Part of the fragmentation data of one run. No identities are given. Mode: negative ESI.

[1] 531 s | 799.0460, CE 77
strong (>30%): 141.017
medium (5-30%): 142.020 143.021 223.020 305.023
weak (<5%): 180.921 224.024 225.025 306.027 307.027 725.165

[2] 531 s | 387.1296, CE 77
strong (>30%): 59.014 141.017

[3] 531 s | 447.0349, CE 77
strong (>30%): 59.014 118.970 201.026
medium (5-30%): 141.017 157.036
weak (<5%): 65.045 67.037 221.784 258.186

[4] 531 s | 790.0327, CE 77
strong (>30%): 117.252 141.018 186.705 276.037 368.276

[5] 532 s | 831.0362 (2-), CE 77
strong (>30%): 1221.666 1552.548

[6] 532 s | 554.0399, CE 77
strong (>30%): 59.014 61.988 141.017 142.021
medium (5-30%): 143.022 143.992 144.025 224.025 295.948

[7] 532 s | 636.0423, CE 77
strong (>30%): 141.017 142.020
medium (5-30%): 143.022 143.992 144.025

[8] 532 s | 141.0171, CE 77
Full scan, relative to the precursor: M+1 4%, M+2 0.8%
strong (>30%): 59.014

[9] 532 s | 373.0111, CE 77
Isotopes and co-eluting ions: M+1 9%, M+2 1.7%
strong (>30%): 59.014 127.001 141.017

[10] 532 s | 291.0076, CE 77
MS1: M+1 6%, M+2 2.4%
strong (>30%): 59.014 127.002 141.017
weak (<5%): 125.094 154.006 234.037 243.275

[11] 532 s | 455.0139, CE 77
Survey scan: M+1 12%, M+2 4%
strong (>30%): 59.014 127.001 141.017
weak (<5%): 144.088 209.005 223.020

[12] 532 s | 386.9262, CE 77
strong (>30%): 59.014 141.017

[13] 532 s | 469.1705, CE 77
strong (>30%): 59.014 141.017
weak (<5%): 140.989 223.020

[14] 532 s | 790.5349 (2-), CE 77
strong (>30%): 217.004 433.152

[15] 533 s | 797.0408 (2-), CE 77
strong (>30%): 223.020 305.023
medium (5-30%): 387.026

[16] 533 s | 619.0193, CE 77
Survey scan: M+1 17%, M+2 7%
strong (>30%): 127.002 141.017
medium (5-30%): 209.005 223.021
weak (<5%): 291.007 305.023

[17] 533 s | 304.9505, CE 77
strong (>30%): 59.014 141.017

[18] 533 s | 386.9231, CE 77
strong (>30%): 59.014 141.017
weak (<5%): 223.020

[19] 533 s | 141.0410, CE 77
strong (>30%): 59.014

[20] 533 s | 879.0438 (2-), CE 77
strong (>30%): 223.020 305.023 387.026
weak (<5%): 469.030

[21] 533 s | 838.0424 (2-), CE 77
strong (>30%): 223.020 305.024 387.028
medium (5-30%): 352.836 375.332 469.031

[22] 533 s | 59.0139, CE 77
strong (>30%): 55.733 59.014

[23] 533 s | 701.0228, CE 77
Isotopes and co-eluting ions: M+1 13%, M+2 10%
strong (>30%): 127.001 141.017
medium (5-30%): 209.004 223.020 291.008
weak (<5%): 305.023

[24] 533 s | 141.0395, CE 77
strong (>30%): 59.014

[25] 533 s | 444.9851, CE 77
strong (>30%): 116.973
medium (5-30%): 59.014 141.017
weak (<5%): 127.944 327.392 350.803

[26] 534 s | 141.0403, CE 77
strong (>30%): 59.014

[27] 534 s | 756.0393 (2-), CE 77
strong (>30%): 207.304 1152.761

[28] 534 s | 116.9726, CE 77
strong (>30%): 59.014
medium (5-30%): 73.030 99.926

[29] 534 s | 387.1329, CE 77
strong (>30%): 59.014 141.017
weak (<5%): 140.995

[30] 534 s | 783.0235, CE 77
strong (>30%): 127.001 141.017
medium (5-30%): 209.004 223.020 291.007 305.025
weak (<5%): 166.857

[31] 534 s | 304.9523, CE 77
strong (>30%): 59.014 141.017

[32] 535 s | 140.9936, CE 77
strong (>30%): 59.014

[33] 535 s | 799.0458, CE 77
strong (>30%): 141.017
medium (5-30%): 142.020 143.021 223.020 305.024
weak (<5%): 94.089 106.138 186.212 224.024 225.025 306.027 307.028 400.776 623.168

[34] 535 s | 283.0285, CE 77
strong (>30%): 59.014 201.026
medium (5-30%): 118.970 157.037 259.717

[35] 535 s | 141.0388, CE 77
strong (>30%): 59.014

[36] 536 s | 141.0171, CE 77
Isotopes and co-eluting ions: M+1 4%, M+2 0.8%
strong (>30%): 59.014
weak (<5%): 141.017

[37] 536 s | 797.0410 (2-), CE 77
strong (>30%): 223.020 305.023
medium (5-30%): 387.027

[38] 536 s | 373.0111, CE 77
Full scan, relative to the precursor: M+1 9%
strong (>30%): 59.014 127.002 141.017

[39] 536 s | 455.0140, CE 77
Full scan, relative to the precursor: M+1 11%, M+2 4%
strong (>30%): 59.014 127.001 141.017
weak (<5%): 52.005 190.091 209.005 223.020

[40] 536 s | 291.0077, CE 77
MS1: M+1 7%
strong (>30%): 59.014 127.002
medium (5-30%): 141.017
weak (<5%): 136.138

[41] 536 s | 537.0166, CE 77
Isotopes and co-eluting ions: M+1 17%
strong (>30%): 59.014 127.001 141.017
medium (5-30%): 209.005
weak (<5%): 223.022 291.006

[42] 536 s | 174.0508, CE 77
strong (>30%): 92.048
medium (5-30%): 59.014
weak (<5%): 40.254 40.927 50.539 57.372 100.732 116.224

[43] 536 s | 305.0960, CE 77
strong (>30%): 59.014 141.017

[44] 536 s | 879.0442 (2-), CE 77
strong (>30%): 223.020 305.023 387.027
weak (<5%): 469.030

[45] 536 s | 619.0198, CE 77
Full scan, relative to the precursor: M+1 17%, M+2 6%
strong (>30%): 127.002 141.017
medium (5-30%): 209.004 223.020
weak (<5%): 291.009 305.022

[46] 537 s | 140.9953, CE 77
strong (>30%): 59.014

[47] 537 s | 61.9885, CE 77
strong (>30%): 61.989
medium (5-30%): 45.993

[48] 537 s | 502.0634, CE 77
strong (>30%): 59.014 92.048 141.017 174.051
weak (<5%): 94.859 129.162 140.913 372.003

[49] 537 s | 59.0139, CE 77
strong (>30%): 59.014

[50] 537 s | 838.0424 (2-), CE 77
strong (>30%): 223.021 305.024 387.027
medium (5-30%): 242.829 245.093 377.355 775.221 792.062 854.052 874.549 935.825

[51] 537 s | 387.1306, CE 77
strong (>30%): 59.014 141.017

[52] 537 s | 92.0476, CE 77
strong (>30%): 92.048
weak (<5%): 58.016 61.541 72.232 82.018

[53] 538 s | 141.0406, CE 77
strong (>30%): 59.014

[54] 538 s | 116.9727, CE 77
strong (>30%): 59.014 73.030
medium (5-30%): 116.974

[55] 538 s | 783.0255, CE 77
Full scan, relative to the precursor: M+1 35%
strong (>30%): 127.001 141.017
medium (5-30%): 209.005 223.020 291.008 305.026
weak (<5%): 89.960 93.037

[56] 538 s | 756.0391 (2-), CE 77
strong (>30%): 360.312 425.267 622.420 671.322 872.732 943.402

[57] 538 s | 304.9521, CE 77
strong (>30%): 59.014 141.017

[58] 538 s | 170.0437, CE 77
strong (>30%): 88.041
medium (5-30%): 59.014
weak (<5%): 46.709 47.882 51.606 95.068

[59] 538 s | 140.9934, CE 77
strong (>30%): 59.014

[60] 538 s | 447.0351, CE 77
strong (>30%): 59.014 118.969 201.026
medium (5-30%): 116.973 190.871 228.034 316.310

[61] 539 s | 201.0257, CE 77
strong (>30%): 59.014
medium (5-30%): 157.036
weak (<5%): 52.001 201.026

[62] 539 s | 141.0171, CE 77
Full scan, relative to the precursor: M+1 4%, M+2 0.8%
strong (>30%): 59.014

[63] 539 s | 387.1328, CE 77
strong (>30%): 59.014 141.017

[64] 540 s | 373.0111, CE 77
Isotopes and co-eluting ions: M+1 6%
strong (>30%): 59.014 127.002 141.017
weak (<5%): 86.204 103.226 195.413

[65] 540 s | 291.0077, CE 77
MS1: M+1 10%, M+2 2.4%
strong (>30%): 59.014 127.001
medium (5-30%): 141.017
weak (<5%): 214.877

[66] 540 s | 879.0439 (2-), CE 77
strong (>30%): 223.020 305.023
medium (5-30%): 387.026
weak (<5%): 469.027 944.701

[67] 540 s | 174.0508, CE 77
strong (>30%): 92.048
medium (5-30%): 59.014

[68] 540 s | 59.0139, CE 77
strong (>30%): 42.122 59.014

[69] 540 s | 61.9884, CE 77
strong (>30%): 61.988
medium (5-30%): 45.994

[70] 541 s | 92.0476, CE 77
strong (>30%): 92.048

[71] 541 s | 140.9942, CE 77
strong (>30%): 59.014

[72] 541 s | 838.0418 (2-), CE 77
strong (>30%): 178.225 181.805 268.678 331.710 1297.022

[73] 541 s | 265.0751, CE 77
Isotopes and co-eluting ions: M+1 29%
strong (>30%): 59.014
medium (5-30%): 80.746 144.455

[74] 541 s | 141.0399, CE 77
strong (>30%): 59.014

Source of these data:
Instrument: Thermo Orbitrap Exploris 240
Run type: pooled QC
Run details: material: Bacterial cells
Data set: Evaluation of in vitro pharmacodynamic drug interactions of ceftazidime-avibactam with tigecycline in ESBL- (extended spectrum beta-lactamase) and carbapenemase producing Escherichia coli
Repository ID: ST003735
